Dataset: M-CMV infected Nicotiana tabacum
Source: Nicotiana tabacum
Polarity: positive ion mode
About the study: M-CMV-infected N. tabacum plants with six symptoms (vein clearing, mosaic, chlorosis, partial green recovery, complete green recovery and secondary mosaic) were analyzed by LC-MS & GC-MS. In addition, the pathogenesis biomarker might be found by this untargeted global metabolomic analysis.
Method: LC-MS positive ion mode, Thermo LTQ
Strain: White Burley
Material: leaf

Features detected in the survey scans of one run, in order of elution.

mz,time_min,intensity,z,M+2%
451.1,3.95,7.2e4,1,14
206.2,3.96,4.0e5,1,7
211.1,3.96,1.5e5,1,-
189.1,3.96,6.5e4,-,-
95.4,3.98,9.7e4,-,-
301.3,3.99,1.8e5,-,-
324.3,3.99,1.6e5,-,-
302.3,3.99,1.1e5,-,-
300.4,3.99,9.3e4,-,-
325.3,3.99,8.4e4,1,12
625.4,3.99,7.6e4,-,-
626.3,3.99,7.5e4,1,-
457.2,4.00,7.4e4,1,-
195.1,4.01,1.2e5,-,-
190.1,4.01,7.3e4,-,-
172.2,4.01,6.8e4,-,-
413.4,4.02,6.3e4,1,-
96.0,4.05,3.8e5,-,-
459.2,4.05,1.8e5,1,10
481.4,4.05,1.2e5,1,8
823.3,4.07,6.6e5,1,12
845.5,4.07,2.8e5,1,15
822.6,4.07,2.3e5,-,-
805.4,4.07,6.4e4,1,30
181.1,4.11,2.2e5,-,-
838.0,4.11,1.6e5,1,15
843.5,4.11,1.5e5,1,-
845.5,4.11,9.0e4,1,-
820.6,4.11,6.7e4,-,-
244.0,4.11,6.1e4,1,-
821.3,4.12,5.8e5,1,-
95.8,4.14,1.8e5,-,-
278.3,4.16,5.5e6,1,3
591.2,4.16,8.5e4,1,-
548.2,4.17,1.1e5,1,-
793.4,4.17,7.0e4,1,-
969.3,4.18,2.2e5,1,15
805.4,4.19,9.1e4,1,-
991.5,4.19,8.3e4,1,24
294.1,4.19,6.1e4,-,-
348.2,4.19,2.8e5,1,-
353.3,4.19,9.9e4,1,-
606.3,4.19,8.3e4,1,11
207.2,4.21,6.9e4,-,-
342.1,4.22,2.0e5,1,-
209.2,4.22,1.0e5,-,-
212.0,4.22,1.2e6,-,-
213.0,4.22,3.3e5,1,-
96.1,4.23,3.2e5,-,-
211.4,4.23,2.3e5,-,-
195.2,4.23,1.8e5,-,-
194.2,4.23,6.0e4,-,-
793.4,4.25,1.3e5,1,12
450.3,4.28,6.2e5,1,7
455.4,4.28,4.2e5,1,6
954.5,4.29,2.7e5,1,29
246.3,4.29,2.1e5,1,4
807.4,4.29,4.6e5,1,13
829.6,4.29,2.1e5,1,14
824.2,4.29,1.2e5,1,18
806.8,4.30,6.8e4,-,-
290.4,4.31,8.4e4,1,-
823.3,4.34,8.5e4,1,21
359.3,4.34,1.1e5,1,-
488.2,4.34,7.9e4,1,-
372.1,4.37,3.6e5,1,-
377.3,4.37,6.9e4,1,-
606.2,4.38,6.7e4,1,-
823.5,4.41,6.3e4,1,-
825.2,4.44,9.2e4,-,-
807.5,4.45,9.2e6,1,13
829.5,4.45,1.7e6,1,13
860.4,4.46,6.8e4,1,-
95.9,4.46,3.3e5,-,-
851.5,4.46,8.6e4,-,-
954.5,4.48,4.8e5,1,28
976.6,4.48,1.0e5,-,-
598.3,4.50,9.3e4,1,-
305.2,4.51,1.1e5,1,16
363.4,4.51,1.0e5,1,18
893.5,4.52,4.0e5,1,13
915.5,4.52,1.2e5,1,15
95.5,4.52,1.1e5,-,-
347.3,4.52,6.2e4,1,-
393.4,4.53,8.6e4,-,-
388.1,4.53,7.4e4,-,-
403.4,4.54,1.3e5,1,8
374.2,4.55,2.1e5,1,-
728.3,4.55,9.6e4,1,11
733.6,4.55,7.6e4,1,12
379.3,4.55,6.6e4,1,-
95.9,4.56,2.7e5,-,-
823.4,4.56,2.0e5,1,22
470.2,4.57,1.6e6,1,6
475.3,4.57,5.3e5,1,25
394.3,4.57,2.7e5,1,5
399.4,4.57,1.1e5,1,10
453.4,4.57,7.2e4,1,-
96.7,4.59,1.5e6,-,-
293.3,4.60,2.1e5,1,-
287.4,4.60,9.0e4,-,-
288.1,4.60,2.7e5,1,-
805.4,4.61,2.1e5,1,13
210.2,4.62,2.9e5,1,-
226.1,4.62,7.3e6,1,4
225.4,4.62,1.6e6,-,-
209.2,4.62,1.1e6,-,-
208.2,4.62,6.5e5,-,-
231.1,4.62,4.2e5,1,5
433.8,4.62,1.4e5,1,13
207.3,4.62,8.3e4,-,-
439.0,4.62,6.0e4,-,-
490.2,4.64,4.9e5,1,7
495.4,4.64,9.7e4,1,16
389.2,4.64,7.0e4,-,-
390.2,4.64,7.0e4,-,-
95.5,4.66,1.1e5,-,-
502.2,4.66,3.0e5,1,6
507.5,4.66,1.9e5,1,10
525.5,4.66,9.6e4,1,-
331.1,4.67,1.9e5,-,-
314.3,4.67,1.7e5,-,-
315.3,4.67,9.0e4,1,-
332.1,4.67,7.8e4,-,-
336.3,4.67,7.6e4,-,-
466.1,4.69,1.1e5,1,10
479.4,4.72,1.6e5,1,6
474.2,4.72,7.6e4,-,-
502.1,4.75,3.7e5,1,6
507.5,4.75,4.2e5,1,6
287.2,4.75,1.3e5,-,-
588.3,4.75,6.9e4,1,13
805.4,4.77,6.1e5,1,14
827.6,4.77,1.4e5,1,24
216.1,4.77,1.1e5,-,-
199.1,4.77,1.1e5,-,-
804.8,4.77,1.1e5,-,-
274.4,4.77,5.7e5,1,3
479.4,4.77,8.9e4,1,-
474.2,4.77,6.8e4,1,25
318.5,4.78,1.9e5,1,-
346.2,4.82,8.2e5,1,4
351.3,4.82,3.5e5,1,6
230.3,4.82,1.0e5,-,-
361.4,4.82,6.7e4,-,-
158.2,4.83,1.6e5,-,-
310.2,4.83,1.5e5,1,12
315.3,4.83,9.1e4,1,-
345.6,4.83,6.0e4,-,-
95.9,4.84,2.3e5,-,-
244.2,4.85,3.3e5,1,4
186.2,4.85,3.1e5,1,-
288.4,4.85,2.1e5,1,16
266.3,4.85,9.3e4,1,-
240.1,4.85,7.0e4,1,-
93.0,4.87,7.2e4,-,-
228.2,4.88,2.6e5,1,10
282.3,4.88,1.8e5,1,-
363.4,4.88,7.2e4,1,-
288.4,4.91,4.4e5,1,-
377.4,4.92,1.7e5,1,-
372.2,4.92,1.6e5,1,-
287.2,4.92,2.0e5,-,-
345.4,4.92,1.2e5,-,-
244.3,4.93,6.9e4,-,-
529.6,4.94,6.4e4,1,-
393.4,4.94,6.6e5,1,5
303.3,4.94,2.2e5,-,-
388.0,4.94,2.1e5,1,-
197.1,4.94,1.1e5,-,-
195.1,4.94,9.6e4,-,-
354.3,4.95,1.2e5,-,-
348.2,4.95,8.5e4,1,-
291.3,4.95,7.4e4,1,-
409.4,4.95,6.5e4,1,-
387.4,4.95,6.2e4,-,-
404.1,4.96,3.9e5,1,-
353.6,4.96,6.1e4,-,-
225.2,4.96,2.5e5,1,-
588.2,4.96,8.9e4,1,18
593.5,4.96,8.4e4,1,17
371.3,4.96,8.0e4,-,-
302.5,4.97,1.1e5,-,-
507.5,4.99,1.4e5,1,-
502.3,4.99,1.1e5,1,-
996.0,5.01,6.6e4,1,-
183.1,5.01,6.5e4,-,-
316.5,5.01,3.4e5,1,-
345.4,5.03,8.7e4,-,-
355.5,5.03,7.4e4,-,-
287.3,5.03,9.5e4,-,-
356.1,5.05,3.9e5,1,5
361.4,5.05,3.5e5,1,-
311.3,5.05,1.9e5,1,17
330.4,5.05,1.1e5,-,-
284.5,5.05,7.8e4,-,-
483.4,5.06,9.9e4,1,-
478.4,5.06,9.3e4,1,17
328.2,5.06,1.7e5,1,-
333.4,5.06,6.5e4,-,-
